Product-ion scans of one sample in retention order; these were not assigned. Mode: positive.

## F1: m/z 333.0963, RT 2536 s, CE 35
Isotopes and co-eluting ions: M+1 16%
strong (>30%): 154.9621 315.1194
medium (5-30%): 127.0199 161.0837 177.0227 195.0748 283.1089
weak (<5%): 138.9790 179.0049

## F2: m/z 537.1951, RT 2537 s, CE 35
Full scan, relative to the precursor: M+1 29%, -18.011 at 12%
strong (>30%): 329.1939 491.2158 518.5204 519.3375
medium (5-30%): 334.9856 339.3271 375.3513 397.2873 417.1553 439.0492 462.4245 478.1214 496.1983 501.3891 507.2910 516.6982 520.2326 528.5388

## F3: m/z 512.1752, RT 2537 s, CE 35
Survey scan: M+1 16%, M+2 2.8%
strong (>30%): 333.0928
weak (<5%): 365.2484

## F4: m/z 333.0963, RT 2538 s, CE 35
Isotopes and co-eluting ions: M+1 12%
strong (>30%): 154.9618 315.1135
medium (5-30%): 126.9670 161.0305 177.0204 195.0428 283.1238
weak (<5%): 138.9862 178.9292

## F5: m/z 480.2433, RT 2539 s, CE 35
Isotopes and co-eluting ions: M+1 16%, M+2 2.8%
strong (>30%): 151.0849 462.2912 470.7648
medium (5-30%): 255.2881 313.1759 327.2206 331.1049 351.2607 390.2462 393.9252 403.8764 410.4485 420.0728 434.2425 436.4460 450.6539 461.3997 471.8174

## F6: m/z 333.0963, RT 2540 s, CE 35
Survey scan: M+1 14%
strong (>30%): 154.9453 315.1199
medium (5-30%): 126.9996 160.9875 176.9960 195.0918 283.1611
weak (<5%): 139.0205 179.0864

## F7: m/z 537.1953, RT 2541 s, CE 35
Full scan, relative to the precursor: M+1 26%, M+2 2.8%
strong (>30%): 329.1732 491.1989 519.3375
medium (5-30%): 374.4517 391.9958 405.1900 410.0324 415.8305 446.3914 464.1615 478.1869 490.4371 492.9573 495.9476 501.3737 515.0332 518.4373 520.3449

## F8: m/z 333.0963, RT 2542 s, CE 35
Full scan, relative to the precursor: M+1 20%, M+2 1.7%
strong (>30%): 154.9671 315.1100
medium (5-30%): 127.0487 161.0108 177.0780 195.0857 283.0941
weak (<5%): 138.9509

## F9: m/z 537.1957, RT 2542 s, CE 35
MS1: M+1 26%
strong (>30%): 329.1945 491.0891 519.3547
medium (5-30%): 309.0128 348.3910 361.3448 375.2323 410.3888 416.8588 477.9822 493.2988 495.8965 501.1993 515.7386 518.2441 521.9952 527.5367 528.4995

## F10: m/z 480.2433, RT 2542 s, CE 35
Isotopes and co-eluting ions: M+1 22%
strong (>30%): 151.0338 350.2531 351.1716 461.6769 462.4339 463.2611 470.8627
medium (5-30%): 259.2235 334.1572 349.0635 354.6607 355.7275 358.3005 390.2190 394.3214 415.3815 434.1036 443.5021

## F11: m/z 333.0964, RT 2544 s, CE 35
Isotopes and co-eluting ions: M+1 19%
strong (>30%): 154.9892 315.2563
medium (5-30%): 127.0041 161.0121 177.0467 195.1115 283.1080
weak (<5%): 138.9753

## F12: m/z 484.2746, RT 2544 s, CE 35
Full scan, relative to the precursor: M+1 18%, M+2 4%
strong (>30%): 466.4057
medium (5-30%): 335.2015 420.4226 448.3716 467.3697

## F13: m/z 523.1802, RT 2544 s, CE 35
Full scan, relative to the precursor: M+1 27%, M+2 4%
strong (>30%): 315.1896 477.1547
medium (5-30%): 283.1215 390.2782 479.3603 504.3488 505.1926 514.4557
weak (<5%): 360.9062 430.2583 441.4434 449.5035 458.0725 478.2822 513.6047

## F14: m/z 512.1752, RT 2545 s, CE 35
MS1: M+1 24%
strong (>30%): 333.1015
weak (<5%): 494.5656

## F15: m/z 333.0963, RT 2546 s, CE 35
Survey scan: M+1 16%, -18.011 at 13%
strong (>30%): 154.9617 315.1654
medium (5-30%): 127.0412 161.0667 177.0794 195.0117 283.1826
weak (<5%): 139.0405 178.9701

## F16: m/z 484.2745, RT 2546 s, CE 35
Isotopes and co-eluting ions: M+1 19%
strong (>30%): 466.4012
medium (5-30%): 448.3720
weak (<5%): 420.3961

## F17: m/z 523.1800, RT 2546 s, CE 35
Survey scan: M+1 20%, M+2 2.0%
strong (>30%): 315.0783 476.9282
medium (5-30%): 283.1774 314.1334 479.4843 504.3502 505.3517
weak (<5%): 161.1728 343.6566 363.3755 372.3615 475.9841 495.2666 514.3645

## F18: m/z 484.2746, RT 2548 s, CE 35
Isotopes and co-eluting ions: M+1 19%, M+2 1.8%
strong (>30%): 466.4165
medium (5-30%): 448.4141
weak (<5%): 420.3974

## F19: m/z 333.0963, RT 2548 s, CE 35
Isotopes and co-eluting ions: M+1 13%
strong (>30%): 154.9743 315.1027
medium (5-30%): 127.0326 161.0832 177.0785 195.0161 283.0761
weak (<5%): 138.9567

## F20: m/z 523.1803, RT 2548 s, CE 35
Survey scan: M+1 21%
strong (>30%): 315.1536 477.2426
medium (5-30%): 283.1911 313.9630 476.4177 479.4449 504.2822 505.3046
weak (<5%): 371.0555 401.4359 462.0024 513.4040

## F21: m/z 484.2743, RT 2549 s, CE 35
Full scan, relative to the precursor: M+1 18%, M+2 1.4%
strong (>30%): 466.4182
medium (5-30%): 420.4164 448.3936

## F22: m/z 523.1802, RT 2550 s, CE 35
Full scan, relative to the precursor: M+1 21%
strong (>30%): 315.1185 477.2703
medium (5-30%): 283.1514 314.3041 458.1886 476.5762 504.3010 505.3502
weak (<5%): 329.0833 404.1118 433.3885 461.2338 462.4365 513.5878

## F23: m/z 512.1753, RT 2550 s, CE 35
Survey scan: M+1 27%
strong (>30%): 333.1503

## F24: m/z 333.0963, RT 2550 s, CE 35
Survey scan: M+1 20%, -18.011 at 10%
strong (>30%): 154.9593 315.1062
medium (5-30%): 127.0351 161.0706 177.0053 195.0931 283.0802
weak (<5%): 138.9636

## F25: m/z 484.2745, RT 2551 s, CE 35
strong (>30%): 466.4380
medium (5-30%): 448.4352
weak (<5%): 420.4243

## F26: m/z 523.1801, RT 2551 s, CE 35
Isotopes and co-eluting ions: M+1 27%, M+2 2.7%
strong (>30%): 315.0208 477.0485
medium (5-30%): 283.1105 476.0560 504.3703 505.3658
weak (<5%): 160.9301 251.1027 391.1071 458.3344 459.3380 478.3636

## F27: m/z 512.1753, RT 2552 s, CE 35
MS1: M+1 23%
strong (>30%): 333.1031
weak (<5%): 494.3168

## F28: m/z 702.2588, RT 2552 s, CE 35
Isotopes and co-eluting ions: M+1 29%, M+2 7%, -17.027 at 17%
strong (>30%): 315.1483 522.4968
medium (5-30%): 283.0461 476.0435 477.2729 495.5093 523.2202 526.4274 572.3799 621.3059 640.2763 652.8066 657.5073 661.1865 666.4706 683.6133 684.6289 692.3637

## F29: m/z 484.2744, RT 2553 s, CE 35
strong (>30%): 466.4388
medium (5-30%): 420.3846 448.3846

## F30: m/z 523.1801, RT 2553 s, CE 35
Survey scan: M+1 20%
strong (>30%): 315.2200 477.3834
medium (5-30%): 283.0692 458.3954 476.0883 476.7505 504.1077 505.1873
weak (<5%): 360.2994 391.1671 450.1083 478.7269 479.4544

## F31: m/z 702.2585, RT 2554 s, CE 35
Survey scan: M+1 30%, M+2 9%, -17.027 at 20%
strong (>30%): 315.2286 522.4105 523.0854 684.3466
medium (5-30%): 300.1501 333.9711 380.1664 458.6882 475.7068 476.4725 477.2362 486.3386 525.5839 540.5762 657.4805 666.5135 681.2606 683.5473

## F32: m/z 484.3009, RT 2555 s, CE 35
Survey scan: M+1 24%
strong (>30%): 466.3987
medium (5-30%): 420.4230 448.4001

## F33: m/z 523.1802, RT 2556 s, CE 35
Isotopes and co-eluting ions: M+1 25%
strong (>30%): 315.0738 477.0472
medium (5-30%): 283.1392 390.1289 504.3633 505.3258
weak (<5%): 331.0110 361.3666 370.9595 383.4698 421.2257 433.0353 458.4620 486.1428 506.3706 514.1426

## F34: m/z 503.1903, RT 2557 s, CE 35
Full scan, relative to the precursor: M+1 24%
strong (>30%): 311.1581 323.2423
medium (5-30%): 161.0587 174.9691 217.0611 291.2268 341.2390 485.2282
weak (<5%): 187.1379

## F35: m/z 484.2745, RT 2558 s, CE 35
strong (>30%): 466.3874
medium (5-30%): 420.5015 448.3481

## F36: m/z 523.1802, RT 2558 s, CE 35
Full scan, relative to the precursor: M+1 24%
strong (>30%): 315.2252 477.0702 505.2515
medium (5-30%): 283.0941 359.8837 378.6834 391.2421 405.4041 449.7582 458.9991 459.9738 479.3334 487.2321 503.3658 504.3825 513.6870
weak (<5%): 439.7878 457.8594

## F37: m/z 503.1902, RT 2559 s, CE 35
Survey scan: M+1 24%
strong (>30%): 311.1832 323.1779
medium (5-30%): 161.0070 175.0899 291.2469 341.0837 485.1513
weak (<5%): 179.1623 217.1398 279.1793

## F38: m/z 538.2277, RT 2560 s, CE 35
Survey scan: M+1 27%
strong (>30%): 341.0319 502.9692
medium (5-30%): 311.1631 323.2054 359.0779
weak (<5%): 329.1121 358.3303

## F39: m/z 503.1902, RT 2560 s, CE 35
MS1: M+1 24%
strong (>30%): 312.1826 323.1498 324.2698 486.3294
medium (5-30%): 161.1794 174.9790 175.9657 217.0788 291.1833 292.1528 307.8266 311.1622 341.1255 342.1195 485.4455
weak (<5%): 372.3714 468.1895

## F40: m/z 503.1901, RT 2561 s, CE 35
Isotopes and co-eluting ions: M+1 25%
strong (>30%): 311.1418 323.1541
medium (5-30%): 161.0009 175.1350 291.2270 341.0660 485.2447
weak (<5%): 217.1256

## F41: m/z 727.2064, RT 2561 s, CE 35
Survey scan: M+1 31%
strong (>30%): 271.0316 433.2709 565.2101 709.2338
medium (5-30%): 432.6692 531.1706 708.3923
weak (<5%): 273.2556 285.3148 303.1565 382.4431 403.3847 456.2376 522.4402 546.5261 587.4595 595.1901 611.5082

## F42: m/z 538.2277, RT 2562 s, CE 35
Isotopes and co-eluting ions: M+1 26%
strong (>30%): 311.1476 341.1161 503.1172
medium (5-30%): 323.2089 358.8498 502.5079
weak (<5%): 329.0615

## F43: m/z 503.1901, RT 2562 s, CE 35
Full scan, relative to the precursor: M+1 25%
strong (>30%): 312.2452 323.1676 324.2655
medium (5-30%): 160.9991 162.0022 175.1624 176.1273 188.0459 217.0757 311.1148 341.0873 342.0751 371.1929 431.3489 460.3484 485.3609 486.3028
weak (<5%): 292.3158

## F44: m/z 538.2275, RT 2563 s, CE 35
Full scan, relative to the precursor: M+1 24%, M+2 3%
strong (>30%): 341.2009 503.0609
medium (5-30%): 311.1429 323.1531 358.9938 502.4543
weak (<5%): 329.2038

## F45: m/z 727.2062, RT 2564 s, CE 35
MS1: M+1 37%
strong (>30%): 270.9944 433.1605 565.0261 709.4731
medium (5-30%): 528.1398 563.6982 565.8022 598.4719 622.8611 627.3557 691.5757 708.2661
weak (<5%): 285.1893 391.7178 616.7477 641.5900 662.0056 704.3638

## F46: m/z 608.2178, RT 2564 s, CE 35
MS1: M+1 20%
strong (>30%): 205.1381 247.1244 289.1925 359.2658 375.0410 393.1622 410.9785 428.8069 591.4006
medium (5-30%): 180.9839 188.9346 231.0379 271.2134 360.3059 446.2187 561.2078 589.3354 590.4519

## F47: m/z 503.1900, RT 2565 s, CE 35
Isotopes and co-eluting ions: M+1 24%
strong (>30%): 311.1691 323.2165
medium (5-30%): 161.0990 174.9969 291.2343 341.0906 485.2052
weak (<5%): 217.1015

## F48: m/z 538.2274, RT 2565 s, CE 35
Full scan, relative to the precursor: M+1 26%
strong (>30%): 341.2197 503.0405
medium (5-30%): 311.1560 323.2384 358.9509 502.3687
weak (<5%): 329.1212

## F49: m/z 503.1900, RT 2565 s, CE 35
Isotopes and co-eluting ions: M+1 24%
strong (>30%): 312.2114 323.1458 324.2003
medium (5-30%): 161.0930 292.2432 311.1035 341.1674 342.0166 486.1540
weak (<5%): 161.9823 175.1116 175.9627 187.1661 187.9927 291.2763

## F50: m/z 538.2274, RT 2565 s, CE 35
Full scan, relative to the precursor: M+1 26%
strong (>30%): 502.9887
medium (5-30%): 311.2118 323.1957 341.0112 358.9260 504.0723
weak (<5%): 312.2527 324.1858 342.0918

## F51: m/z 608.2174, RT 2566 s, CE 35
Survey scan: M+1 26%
strong (>30%): 205.0672 247.0824 289.1987 393.1042 429.0746 591.3531
medium (5-30%): 180.9429 230.9872 249.0196 271.1882 307.1755 359.2133 375.0895 410.3453 411.0524 428.3215 446.1829 590.3642

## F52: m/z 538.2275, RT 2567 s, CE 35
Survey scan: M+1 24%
strong (>30%): 502.9588
medium (5-30%): 311.2271 323.1520 341.1931 359.0563
weak (<5%): 329.2502

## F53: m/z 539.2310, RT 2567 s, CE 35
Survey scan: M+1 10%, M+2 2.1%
strong (>30%): 341.0676 503.0844
medium (5-30%): 311.1174 312.1396 323.1415 342.1343 358.9034 502.4782 504.0175
weak (<5%): 324.3141 329.1218 473.0610 521.3033

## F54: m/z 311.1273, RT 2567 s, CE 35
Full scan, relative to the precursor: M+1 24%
strong (>30%): 279.1509
medium (5-30%): 187.0620 247.0790 251.1131 296.1316
weak (<5%): 137.0325 281.0916

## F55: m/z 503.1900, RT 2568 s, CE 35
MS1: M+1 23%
strong (>30%): 311.1682 323.1533
medium (5-30%): 161.1143 175.0325 291.1351 341.2486 485.2252
weak (<5%): 187.0082 217.0895

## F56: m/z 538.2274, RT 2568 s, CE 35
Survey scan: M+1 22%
strong (>30%): 341.1777 503.0552
medium (5-30%): 311.0994 323.1732 359.0425 502.3685
weak (<5%): 329.2751

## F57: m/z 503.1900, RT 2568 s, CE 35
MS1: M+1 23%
strong (>30%): 311.1687 323.1492 324.1611 341.0522
medium (5-30%): 161.0046 175.0730 291.1090 312.2286 342.2075 485.2021 486.4710
weak (<5%): 187.1765 217.1633

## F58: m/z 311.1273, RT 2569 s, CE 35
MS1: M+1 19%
strong (>30%): 279.1139
medium (5-30%): 187.0935 251.2036 296.1721
weak (<5%): 136.9941 161.0769 247.1556 281.1556 283.2702

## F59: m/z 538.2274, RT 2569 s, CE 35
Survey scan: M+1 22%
strong (>30%): 503.0719
medium (5-30%): 311.1368 323.0988 340.9965 358.8423 502.3934 504.0646
weak (<5%): 312.1804 329.1744 342.1998

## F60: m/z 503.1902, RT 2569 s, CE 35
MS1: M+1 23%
strong (>30%): 311.2479 323.1675
medium (5-30%): 160.9969 175.0851 291.2114 341.0784 485.2227
weak (<5%): 187.0790 217.1080

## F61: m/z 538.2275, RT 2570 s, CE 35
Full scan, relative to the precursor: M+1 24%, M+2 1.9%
strong (>30%): 311.2204 341.0362 503.0888
medium (5-30%): 323.1609 358.8992 502.4778
weak (<5%): 329.2259

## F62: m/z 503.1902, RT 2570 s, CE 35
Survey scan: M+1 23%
strong (>30%): 311.1368 312.1526 323.1546 324.2017
medium (5-30%): 161.0501 175.1138 176.0095 217.0916 291.1771 292.2400 341.1024 342.2268 485.2984 486.3133
weak (<5%): 162.0677 179.1030 200.2257

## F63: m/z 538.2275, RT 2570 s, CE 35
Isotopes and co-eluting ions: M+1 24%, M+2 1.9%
strong (>30%): 341.0184 503.0557 504.0801
medium (5-30%): 311.1107 312.1769 323.1910 324.3610 342.1162 358.9331 360.0349 502.2612
weak (<5%): 329.1661 521.3084

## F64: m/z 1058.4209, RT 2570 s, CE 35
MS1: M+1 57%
strong (>30%): 531.1613 790.1918 866.2992 919.5098 1040.2091
medium (5-30%): 687.3105 696.5831 719.1116 926.4932 954.5889 961.2542 1021.5518

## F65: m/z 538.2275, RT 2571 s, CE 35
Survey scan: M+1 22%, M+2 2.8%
strong (>30%): 311.1477 340.9945 503.0789
medium (5-30%): 323.1425 329.0582 359.0925 502.4221

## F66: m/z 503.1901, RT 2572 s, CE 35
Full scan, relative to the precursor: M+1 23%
strong (>30%): 312.2851 323.1136 324.2631
medium (5-30%): 161.0810 175.0042 292.2036 311.2856 341.0892 342.1997 486.3266
weak (<5%): 162.1083 176.1468 179.0098 187.0770 217.1461 291.2057 485.5555

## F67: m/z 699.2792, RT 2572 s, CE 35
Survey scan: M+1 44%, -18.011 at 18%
strong (>30%): 681.4802
medium (5-30%): 669.4016
weak (<5%): 651.5168

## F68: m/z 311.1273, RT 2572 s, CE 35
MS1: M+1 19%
strong (>30%): 279.1659
medium (5-30%): 187.0436 247.1512 251.1203 296.2427
weak (<5%): 137.0217 161.1531 280.1988 281.1945

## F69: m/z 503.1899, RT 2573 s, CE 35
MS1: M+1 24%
strong (>30%): 311.2164 323.2260
medium (5-30%): 160.9913 175.1024 291.2563 341.1057 485.1341
weak (<5%): 187.1149 217.0839 295.2888

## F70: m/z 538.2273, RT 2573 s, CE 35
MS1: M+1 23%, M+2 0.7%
strong (>30%): 341.1241 502.9877
medium (5-30%): 311.1851 323.1700 358.9896
weak (<5%): 329.1010

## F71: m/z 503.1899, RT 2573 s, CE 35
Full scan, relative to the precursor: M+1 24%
strong (>30%): 311.1653 323.1986 324.2353
medium (5-30%): 161.0868 175.0251 291.1813 312.2170 341.1405 342.2641 485.1959
weak (<5%): 217.2200 486.3348

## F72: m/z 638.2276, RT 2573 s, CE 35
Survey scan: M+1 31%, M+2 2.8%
strong (>30%): 211.0157 319.0805 440.9962 459.1686
medium (5-30%): 301.1671 393.0162 405.1564 422.9957 458.3218 476.0959
weak (<5%): 223.0072 230.9670 249.0322 287.0908 374.9921 619.3362

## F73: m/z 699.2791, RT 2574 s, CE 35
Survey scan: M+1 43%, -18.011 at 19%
strong (>30%): 681.4150
medium (5-30%): 669.4410

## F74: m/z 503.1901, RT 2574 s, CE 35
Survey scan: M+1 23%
strong (>30%): 311.2385 323.1715
medium (5-30%): 161.0184 175.0720 291.2482 341.1223 485.1424
weak (<5%): 179.1243 187.0184 217.0159

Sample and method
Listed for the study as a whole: Petroselinum crispum, blank sample
Instrument: LTQ-FT (Thermo Fisher Scientific)
This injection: cultivar: Paramount; tissue: root; treatment: cultivation shelf grown; organism: Petroselinum crispum
Title: LC-MS analysis of parsley
Accession: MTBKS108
